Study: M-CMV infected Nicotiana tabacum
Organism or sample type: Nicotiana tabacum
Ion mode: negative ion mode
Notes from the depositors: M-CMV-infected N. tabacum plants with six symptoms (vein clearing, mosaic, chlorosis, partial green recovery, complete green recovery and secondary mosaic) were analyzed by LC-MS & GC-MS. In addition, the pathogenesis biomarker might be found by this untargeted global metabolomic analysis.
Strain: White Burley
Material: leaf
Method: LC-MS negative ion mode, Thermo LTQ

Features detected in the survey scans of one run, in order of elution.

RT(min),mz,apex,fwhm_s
2.93,855.1,1.9e3,3
2.93,491.3,1.5e3,3
2.93,843.1,1.3e3,2
2.93,498.4,1.0e3,2
2.93,286.2,9.4e2,3
2.93,306.4,8.2e2,2
2.93,953.4,7.8e2,5
2.93,504.4,6.9e2,4
2.94,261.1,4.9e3,2
2.94,619.3,4.6e3,1
2.94,622.2,4.3e3,4
2.94,437.2,4.1e3,2
2.94,821.1,3.8e3,2
2.94,602.2,3.6e3,2
2.94,284.1,3.4e3,3
2.94,638.3,3.1e3,2
2.94,262.0,2.1e3,2
2.94,453.2,1.9e3,2
2.94,263.1,1.9e3,2
2.94,451.1,1.7e3,3
2.94,640.1,1.6e3,3
2.94,857.3,1.6e3,3
2.94,856.5,1.4e3,3
2.94,319.5,1.3e3,5
2.94,363.2,1.3e3,2
2.94,642.0,1.3e3,4
2.94,383.4,1.3e3,2
2.94,294.1,1.3e3,1
2.94,455.1,1.2e3,4
2.94,238.1,9.5e2,3
2.94,887.5,8.9e2,5
2.94,646.4,8.8e2,1
2.94,391.1,8.4e2,2
2.94,851.4,8.0e2,4
2.94,536.3,7.9e2,3
2.95,175.2,3.8e3,2
2.95,293.2,3.5e3,2
2.95,439.2,2.4e3,3
2.95,841.1,2.3e3,2
2.95,385.2,2.3e3,3
2.95,373.3,2.1e3,3
2.95,693.3,1.7e3,2
2.95,357.3,1.7e3,4
2.95,435.2,1.4e3,4
2.95,258.1,1.3e3,4
2.95,359.3,1.2e3,4
2.95,257.3,1.2e3,4
2.95,467.3,1.2e3,4
2.95,471.0,1.2e3,3
2.95,871.4,1.0e3,4
2.95,511.1,9.4e2,3
2.95,517.5,9.0e2,3
2.95,490.0,8.5e2,3
2.95,860.1,7.5e2,7
2.95,322.1,2.2e3,2
2.95,312.8,2.1e3,4
2.95,347.2,2.0e3,3
2.95,361.3,1.2e3,4
2.95,216.2,1.1e3,2
2.95,667.3,1.1e3,5
2.95,272.0,9.6e2,3
2.96,210.1,7.3e2,9
2.97,740.4,2.0e3,2
2.97,924.1,1.1e3,3
2.97,869.8,7.8e2,8
2.98,551.3,1.8e3,2
2.98,178.1,1.2e3,4
2.98,236.2,7.9e2,8
2.98,747.4,7.5e2,3
2.98,680.5,2.9e3,2
2.98,519.1,2.0e3,2
2.98,414.4,1.7e3,2
2.98,427.1,1.2e3,2
2.98,303.3,1.1e3,3
2.98,340.0,9.6e2,3
2.98,647.3,9.2e2,2
2.98,534.3,7.8e2,2
2.99,376.6,1.5e3,3
2.99,764.7,1.1e3,1
3.00,254.5,2.3e3,15
3.00,855.4,1.8e3,3
3.00,377.1,1.5e3,2
3.00,429.2,1.3e3,2
3.00,793.5,1.3e3,2
3.00,258.7,1.3e3,7
3.00,586.5,8.6e2,4
3.00,484.6,8.0e2,3
3.00,815.5,7.5e2,3
3.00,431.3,6.9e2,9
3.01,893.5,3.6e3,2
3.01,593.2,1.2e3,2
3.01,477.3,7.1e2,3
3.02,352.1,2.7e3,1
3.02,250.1,1.6e3,7
3.02,197.1,1.5e3,5
3.02,353.2,1.5e3,3
3.02,291.2,9.0e2,6
3.02,268.6,8.8e2,4
3.02,411.3,8.3e2,6
3.02,371.1,8.1e2,6
3.02,313.2,7.4e2,4
3.03,887.5,1.8e3,2
3.03,228.2,1.3e3,4
3.03,738.0,1.1e3,2
3.03,853.7,7.6e2,2
3.03,340.9,3.4e3,2
3.03,738.3,2.5e3,2
3.03,481.3,1.1e3,9
3.03,778.4,7.9e2,6
3.04,375.1,3.2e3,4
3.04,205.1,2.2e3,3
3.04,871.4,2.0e3,1
3.04,266.9,1.3e3,3
3.04,441.2,1.3e3,2
3.04,413.2,1.2e3,5
3.04,287.1,9.3e2,3
3.04,425.2,8.6e2,7
3.04,435.4,8.3e2,21
3.04,224.1,7.9e2,15
3.04,750.5,7.7e2,6
3.05,215.1,3.9e3,2
3.05,621.0,2.6e3,3
3.05,857.5,1.8e3,2
3.05,685.6,1.0e3,4
3.05,266.4,8.6e2,4
3.05,418.6,7.7e2,6
3.06,250.9,3.7e3,4
3.06,836.5,3.4e3,2
3.06,222.2,1.7e3,9
3.06,849.5,1.2e3,4
3.06,480.4,9.1e2,11
3.07,681.1,1.9e3,3
3.07,466.7,9.8e2,5
3.07,368.8,2.3e3,2
3.07,449.3,1.1e3,6
3.07,404.3,9.7e2,10
3.07,742.3,7.1e2,5
3.08,254.6,2.2e3,3
3.08,670.3,2.2e3,3
3.08,342.0,1.9e3,3
3.08,178.2,1.8e3,4
3.08,448.5,1.6e3,3
3.08,667.3,1.4e3,5
3.08,315.1,1.1e3,3
3.08,407.0,9.7e2,3
3.09,708.5,1.9e3,2
3.09,421.3,1.8e3,3
3.09,342.6,1.7e3,3
3.09,263.1,1.3e3,3
3.09,740.4,1.2e3,4
3.09,407.3,7.9e2,6
3.10,445.3,5.5e3,2
3.10,351.3,4.2e3,2
3.10,748.4,2.1e3,2
3.10,746.3,2.0e3,3
3.10,747.3,1.9e3,2
3.10,343.1,1.4e3,4
3.10,349.2,8.8e2,2
3.11,403.3,4.4e3,2
3.11,740.2,2.9e3,3
3.11,548.4,2.4e3,2
3.11,341.2,1.9e3,2
3.11,762.2,1.2e3,2
3.11,415.3,7.8e2,4
3.11,319.8,7.1e2,13
3.12,329.3,1.9e3,2
3.12,405.3,1.2e3,5
3.12,508.4,9.2e2,3
3.12,261.0,8.3e2,3
3.12,645.4,7.5e2,4
3.13,448.6,4.1e3,2
3.13,481.1,2.7e3,2
3.13,409.3,2.4e3,5
3.13,428.5,8.5e2,14
3.13,593.0,7.4e2,5
3.13,819.0,6.9e2,2
3.14,450.1,3.0e3,2
3.14,429.3,2.1e3,3
3.14,452.9,2.1e3,2
3.14,470.9,1.7e3,3
3.14,566.9,1.7e3,2
3.14,775.3,1.6e3,3
3.14,423.2,1.3e3,2
3.14,853.4,1.1e3,3
3.14,424.9,1.0e3,3
3.14,555.2,8.1e2,4
3.14,869.3,7.9e2,11
3.14,468.9,7.8e2,3
3.14,426.2,7.3e2,1
3.15,214.2,4.7e3,2
3.15,225.1,4.0e3,2
3.15,207.1,2.3e3,3
3.15,314.7,1.5e3,2
3.15,449.2,1.3e3,2
3.15,220.3,1.1e3,15
3.15,479.4,9.9e2,3
3.15,523.3,7.7e2,10
3.15,301.2,7.5e2,6
3.16,399.0,1.1e3,1
3.16,206.3,1.1e3,9
